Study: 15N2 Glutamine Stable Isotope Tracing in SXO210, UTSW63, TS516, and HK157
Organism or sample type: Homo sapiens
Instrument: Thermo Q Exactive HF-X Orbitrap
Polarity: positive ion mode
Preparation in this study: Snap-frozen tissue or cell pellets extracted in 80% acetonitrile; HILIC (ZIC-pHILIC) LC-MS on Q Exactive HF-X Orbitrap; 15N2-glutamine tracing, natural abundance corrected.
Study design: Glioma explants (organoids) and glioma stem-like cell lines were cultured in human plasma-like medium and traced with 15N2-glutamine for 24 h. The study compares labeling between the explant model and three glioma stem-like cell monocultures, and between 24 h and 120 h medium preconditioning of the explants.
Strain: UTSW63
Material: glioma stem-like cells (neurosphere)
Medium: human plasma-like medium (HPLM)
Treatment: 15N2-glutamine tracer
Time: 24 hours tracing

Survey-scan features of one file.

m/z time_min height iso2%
268.132 7.38 9.0e4 -
133.982 7.38 8.5e4 -
86.060 7.40 4.7e5 -
114.054 7.40 1.3e5 -
354.023 7.42 2.1e5 -
384.064 7.44 4.0e5 -
464.141 7.44 2.0e5 -
595.151 7.46 3.9e5 -
329.157 7.46 3.6e5 -
362.082 7.48 4.8e5 -
400.038 7.48 4.1e5 -
259.106 7.48 2.2e5 -
77.621 7.48 2.0e5 -
300.859 7.49 4.5e5 -
264.142 7.49 4.1e5 -
449.116 7.49 3.3e5 -
345.064 7.49 3.3e5 -
343.164 7.53 3.8e5 -
87.055 7.53 1.7e5 -
172.030 7.55 3.6e5 -
329.091 7.55 2.7e5 -
74.097 7.55 2.7e5 -
77.576 7.55 2.2e5 -
77.598 7.55 1.9e5 -
90.039 7.61 2.7e5 -
200.040 7.63 3.9e5 -
216.014 7.63 3.6e5 -
141.113 7.65 2.7e5 -
86.096 7.65 1.6e5 -
157.073 7.67 4.6e5 -
93.044 7.67 4.4e5 -
234.076 7.67 3.8e5 -
166.107 7.67 3.8e5 -
112.086 7.67 3.1e5 -
82.945 7.67 3.1e5 -
219.025 7.67 2.7e5 -
349.116 7.67 2.2e5 -
129.065 7.67 2.0e5 -
111.055 7.67 1.9e5 -
174.033 7.67 1.6e5 -
